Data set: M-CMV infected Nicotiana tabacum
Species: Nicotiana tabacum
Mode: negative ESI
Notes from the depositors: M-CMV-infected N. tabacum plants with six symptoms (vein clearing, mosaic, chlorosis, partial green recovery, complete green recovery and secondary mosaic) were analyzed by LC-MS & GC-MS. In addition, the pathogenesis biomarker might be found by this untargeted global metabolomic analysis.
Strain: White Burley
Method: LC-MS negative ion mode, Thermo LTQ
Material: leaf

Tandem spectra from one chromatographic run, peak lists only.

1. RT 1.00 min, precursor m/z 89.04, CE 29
Ion m/z,Height
87.73,287
88.79,999

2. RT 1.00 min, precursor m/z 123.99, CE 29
Ion m/z,Height
61.79,999
78.21,36
79.13,153
79.78,513
91.28,20
91.92,10
103.85,40
104.86,60
105.95,31
123.90,177

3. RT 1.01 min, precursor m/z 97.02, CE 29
Ion m/z,Height
52.77,29
96.81,999

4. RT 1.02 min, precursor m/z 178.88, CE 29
Ion m/z,Height
86.69,21
88.85,114
90.95,24
100.87,22
106.29,14
112.73,41
116.92,15
118.84,86
130.88,39
134.69,999
142.94,160
148.88,31
158.86,13
160.91,265

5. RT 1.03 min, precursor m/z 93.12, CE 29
Ion m/z,Height
74.90,1
92.76,999

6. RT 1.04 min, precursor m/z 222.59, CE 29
Ion m/z,Height
121.86,17
160.90,56
176.89,47
178.18,210
178.88,999
180.99,50
195.54,29
199.96,92
205.04,108
205.79,26
208.72,172
209.84,27
219.69,13
222.98,216

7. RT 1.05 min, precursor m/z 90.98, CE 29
Ion m/z,Height
58.97,1
70.94,1
89.02,8
90.81,999

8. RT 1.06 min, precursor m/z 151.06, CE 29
Ion m/z,Height
99.89,32
150.88,999

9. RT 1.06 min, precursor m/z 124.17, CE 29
Ion m/z,Height
59.79,19
61.69,999
79.55,871
91.83,27
92.69,12
97.08,11
103.79,65
104.86,113
105.86,46
123.90,327

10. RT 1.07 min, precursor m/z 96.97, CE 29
Ion m/z,Height
52.76,27
78.88,1
96.71,999

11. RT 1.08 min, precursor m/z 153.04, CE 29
Ion m/z,Height
50.79,283
51.83,699
99.88,167
100.94,84
101.90,19
107.85,24
109.02,29
122.83,11
124.74,36
131.94,10
132.80,32
133.90,17
134.99,31
152.96,999

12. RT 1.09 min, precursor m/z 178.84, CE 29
Ion m/z,Height
86.83,13
88.84,63
100.81,13
112.92,18
116.94,29
118.90,75
124.89,11
130.87,32
134.73,999
142.86,128
148.94,40
159.01,14
160.83,236
178.80,16

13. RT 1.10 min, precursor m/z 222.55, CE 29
Ion m/z,Height
88.93,10
141.07,10
160.86,35
176.99,17
178.62,999
188.10,14
189.64,10
199.69,11
205.02,69
209.17,27
209.80,36
210.63,15
222.91,107

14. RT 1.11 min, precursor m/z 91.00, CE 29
Ion m/z,Height
70.94,1
90.81,999

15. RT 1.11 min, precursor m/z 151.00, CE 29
Ion m/z,Height
50.33,16
88.76,13
98.62,13
99.76,177
100.83,13
106.86,11
112.87,9
118.69,26
121.94,55
130.95,10
131.93,15
132.99,75
135.96,21
151.05,999

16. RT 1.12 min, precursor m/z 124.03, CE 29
Ion m/z,Height
61.62,999
78.55,41
79.53,891
91.92,16
92.85,28
103.93,58
104.97,134
105.85,39
123.74,233

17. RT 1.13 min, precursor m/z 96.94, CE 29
Ion m/z,Height
52.65,27
96.69,999

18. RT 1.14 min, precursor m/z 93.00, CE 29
Ion m/z,Height
92.31,132
92.95,999

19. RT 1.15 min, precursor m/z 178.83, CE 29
Ion m/z,Height
86.87,21
88.76,86
100.96,17
106.47,15
112.87,23
116.98,20
118.82,70
130.81,31
134.63,999
142.98,101
158.98,23
160.42,49
161.07,166
178.73,17

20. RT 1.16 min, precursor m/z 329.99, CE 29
Ion m/z,Height
126.79,16
151.85,13
156.86,37
158.97,25
165.85,12
167.98,12
198.00,20
209.90,14
225.99,85
242.11,39
256.11,11
269.94,999
271.12,113
286.02,21

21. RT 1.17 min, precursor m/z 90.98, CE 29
Ion m/z,Height
70.99,1
75.88,1
90.77,999

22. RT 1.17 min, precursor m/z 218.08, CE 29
Ion m/z,Height
120.82,999

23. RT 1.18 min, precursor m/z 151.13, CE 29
Ion m/z,Height
98.86,15
99.86,41
106.81,45
107.76,18
118.90,11
121.78,49
132.30,62
132.98,999
133.96,73
150.92,606

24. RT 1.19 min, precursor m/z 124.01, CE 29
Ion m/z,Height
59.69,28
61.76,999
79.16,245
79.85,566
93.00,24
103.68,28
104.83,95
105.88,17
123.88,202

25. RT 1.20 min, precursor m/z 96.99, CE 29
Ion m/z,Height
52.75,27
96.79,999

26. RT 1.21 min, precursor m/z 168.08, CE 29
Ion m/z,Height
80.85,11
108.94,11
117.95,15
123.90,999
139.01,20
147.93,840
148.96,38

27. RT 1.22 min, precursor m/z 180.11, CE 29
Ion m/z,Height
71.85,20
92.87,97
93.70,10
106.89,11
118.94,119
119.98,14
134.88,44
135.96,126
160.95,34
162.89,999
163.92,99
180.02,267

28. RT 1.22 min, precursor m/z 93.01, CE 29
Ion m/z,Height
58.94,1
62.01,1
71.93,1
92.78,999

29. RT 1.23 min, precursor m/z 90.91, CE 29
Ion m/z,Height
58.97,1
90.64,999

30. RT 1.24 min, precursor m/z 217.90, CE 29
Ion m/z,Height
120.87,999

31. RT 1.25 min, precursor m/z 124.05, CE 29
Ion m/z,Height
61.70,999
78.48,49
79.68,785
91.73,37
92.96,17
104.01,55
104.91,117
105.98,28
123.94,267

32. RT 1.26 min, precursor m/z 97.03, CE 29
Ion m/z,Height
52.79,29
96.83,999

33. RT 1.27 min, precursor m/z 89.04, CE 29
Ion m/z,Height
87.84,221
88.69,999

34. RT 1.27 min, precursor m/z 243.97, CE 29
Ion m/z,Height
80.73,43
95.70,510
109.91,27
117.84,743
118.93,37
152.77,16
161.91,56
163.96,526
164.96,98
181.85,75
197.84,113
199.71,17
225.89,999
227.01,106

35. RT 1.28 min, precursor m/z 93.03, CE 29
Ion m/z,Height
63.95,1
92.83,999

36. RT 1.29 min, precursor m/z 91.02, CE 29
Ion m/z,Height
89.06,10
90.87,999

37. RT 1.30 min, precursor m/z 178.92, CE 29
Ion m/z,Height
86.77,38
88.78,128
92.77,15
100.95,15
112.81,26
117.02,20
118.77,97
130.87,25
134.63,999
140.82,14
142.99,160
160.89,327
162.91,78
178.94,32

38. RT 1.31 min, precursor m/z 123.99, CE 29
Ion m/z,Height
61.80,999
78.40,22
79.60,669
91.70,36
92.78,24
103.84,50
104.91,80
105.94,41
123.82,177

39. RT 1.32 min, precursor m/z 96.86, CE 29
Ion m/z,Height
52.73,24
96.74,999

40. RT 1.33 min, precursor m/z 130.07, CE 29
Ion m/z,Height
128.96,27
129.90,999

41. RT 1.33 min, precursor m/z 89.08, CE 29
Ion m/z,Height
58.90,2
88.75,999

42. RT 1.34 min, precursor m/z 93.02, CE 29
Ion m/z,Height
60.90,3
61.91,1
73.92,1
92.78,999

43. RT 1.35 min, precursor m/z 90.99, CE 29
Ion m/z,Height
72.95,1
90.68,999

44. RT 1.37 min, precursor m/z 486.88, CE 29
Ion m/z,Height
199.97,39
242.95,999

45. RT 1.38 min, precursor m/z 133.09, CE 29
Ion m/z,Height
132.89,999

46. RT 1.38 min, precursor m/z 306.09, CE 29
Ion m/z,Height
132.87,318
189.11,462
189.98,999
244.12,128
261.27,117
262.19,328
263.28,81
280.89,725
283.70,99
286.57,165
287.27,590
288.12,253
289.18,167
306.10,806

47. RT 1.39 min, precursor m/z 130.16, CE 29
Ion m/z,Height
129.92,999

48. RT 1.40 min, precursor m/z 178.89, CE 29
Ion m/z,Height
86.82,22
88.86,58
106.63,14
118.75,44
130.97,24
133.02,999
134.63,459
142.78,98
149.06,16
158.93,11
160.39,25
161.00,169
163.05,15
178.84,12

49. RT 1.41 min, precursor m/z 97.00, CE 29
Ion m/z,Height
52.79,23
96.73,999

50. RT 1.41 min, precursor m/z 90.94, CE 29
Ion m/z,Height
62.02,1
72.88,1
90.75,999

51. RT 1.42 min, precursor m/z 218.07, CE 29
Ion m/z,Height
87.81,999
146.03,78
173.01,12

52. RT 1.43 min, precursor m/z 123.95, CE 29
Ion m/z,Height
59.74,18
61.56,999
77.65,16
79.62,802
91.81,31
92.70,20
103.90,48
104.81,158
105.86,28
123.88,271

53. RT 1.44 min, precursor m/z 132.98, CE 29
Ion m/z,Height
132.87,999

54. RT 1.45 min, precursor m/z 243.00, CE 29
Ion m/z,Height
96.82,75
110.82,20
162.99,951
164.01,60
170.78,999
171.86,80
199.78,79

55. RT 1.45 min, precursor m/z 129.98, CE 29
Ion m/z,Height
129.05,50
129.90,999

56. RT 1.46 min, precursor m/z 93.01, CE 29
Ion m/z,Height
72.94,1
92.81,999

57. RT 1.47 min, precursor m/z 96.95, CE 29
Ion m/z,Height
52.75,28
78.88,1
96.73,999

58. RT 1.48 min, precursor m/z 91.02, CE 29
Ion m/z,Height
71.99,4
90.77,999

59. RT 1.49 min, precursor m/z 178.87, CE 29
Ion m/z,Height
86.56,28
88.65,92
100.88,50
106.78,28
112.97,41
118.89,80
130.97,33
132.87,461
134.69,999
143.02,178
148.69,36
158.96,23
161.04,377
162.92,25

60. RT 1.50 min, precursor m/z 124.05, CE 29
Ion m/z,Height
59.69,21
61.60,999
79.59,863
91.69,29
94.62,11
96.83,14
103.86,63
104.78,118
105.79,26
123.83,251

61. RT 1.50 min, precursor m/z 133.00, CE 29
Ion m/z,Height
131.83,12
132.93,999

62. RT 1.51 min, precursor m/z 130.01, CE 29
Ion m/z,Height
129.83,999

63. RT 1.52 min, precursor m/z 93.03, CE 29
Ion m/z,Height
59.93,1
61.89,1
72.88,3
89.87,1
92.73,999

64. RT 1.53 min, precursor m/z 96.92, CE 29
Ion m/z,Height
52.76,31
96.59,999

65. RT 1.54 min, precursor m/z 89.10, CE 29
Ion m/z,Height
58.90,3
74.83,12
75.91,1
88.84,999

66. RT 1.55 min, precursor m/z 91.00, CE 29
Ion m/z,Height
71.88,2
90.80,999

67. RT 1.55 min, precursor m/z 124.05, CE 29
Ion m/z,Height
59.78,12
61.76,999
78.46,32
79.62,792
91.78,29
92.79,22
103.77,28
104.74,135
105.81,19
123.87,303

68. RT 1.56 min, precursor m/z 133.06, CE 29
Ion m/z,Height
114.91,7
132.91,999

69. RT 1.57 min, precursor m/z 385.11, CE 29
Ion m/z,Height
223.05,999

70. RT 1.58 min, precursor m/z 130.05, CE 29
Ion m/z,Height
82.89,8
84.86,12
129.90,999

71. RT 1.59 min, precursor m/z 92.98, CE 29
Ion m/z,Height
58.96,1
92.81,999

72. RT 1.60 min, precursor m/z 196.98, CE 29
Ion m/z,Height
61.64,999
150.96,11
151.92,11
152.85,14

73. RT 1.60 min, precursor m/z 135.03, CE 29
Ion m/z,Height
133.88,999
134.89,74

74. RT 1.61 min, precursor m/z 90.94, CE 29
Ion m/z,Height
58.89,2
59.98,1
60.93,1
90.70,999

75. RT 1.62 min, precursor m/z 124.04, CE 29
Ion m/z,Height
61.65,999
78.55,63
79.64,759
91.91,51
92.77,36
103.77,93
104.87,127
105.74,21
123.82,287

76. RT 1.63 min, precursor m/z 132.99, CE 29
Ion m/z,Height
114.96,8
132.90,999

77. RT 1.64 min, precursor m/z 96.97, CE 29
Ion m/z,Height
52.69,43
96.72,999

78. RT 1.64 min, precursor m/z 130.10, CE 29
Ion m/z,Height
82.85,11
84.84,16
112.97,12
129.92,999

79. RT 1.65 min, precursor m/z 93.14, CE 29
Ion m/z,Height
91.77,20
92.76,999

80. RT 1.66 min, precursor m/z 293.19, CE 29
Ion m/z,Height
88.82,25
100.95,57
112.87,61
118.74,34
126.98,24
130.91,999
131.96,64
138.81,37
142.95,21
172.85,63
179.00,19
179.98,43
248.16,14
249.26,38

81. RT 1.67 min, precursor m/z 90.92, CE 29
Ion m/z,Height
89.97,134
90.90,999

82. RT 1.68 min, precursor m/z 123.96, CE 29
Ion m/z,Height
59.73,22
61.76,999
79.09,155
79.73,546
91.01,17
91.68,27
92.79,34
97.09,15
103.90,30
104.80,106
105.87,31
123.80,213

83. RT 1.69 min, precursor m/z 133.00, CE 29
Ion m/z,Height
114.89,8
132.94,999

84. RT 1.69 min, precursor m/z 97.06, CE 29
Ion m/z,Height
52.72,999
78.90,12

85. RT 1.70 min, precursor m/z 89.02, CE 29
Ion m/z,Height
70.88,3
88.81,999

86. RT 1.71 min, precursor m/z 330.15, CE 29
Ion m/z,Height
133.92,10
300.11,16
312.11,999
313.16,95

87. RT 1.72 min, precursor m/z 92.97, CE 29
Ion m/z,Height
62.03,1
90.09,1
92.73,999

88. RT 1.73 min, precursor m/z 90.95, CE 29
Ion m/z,Height
71.96,2
90.70,999

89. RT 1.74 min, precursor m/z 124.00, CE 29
Ion m/z,Height
59.81,27
61.61,999
79.47,786
90.91,11
91.92,23
92.72,11
103.83,27
104.98,136
106.00,13
123.78,240

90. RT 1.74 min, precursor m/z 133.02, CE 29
Ion m/z,Height
114.86,10
132.93,999

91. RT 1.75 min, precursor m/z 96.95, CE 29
Ion m/z,Height
52.75,27
96.82,999
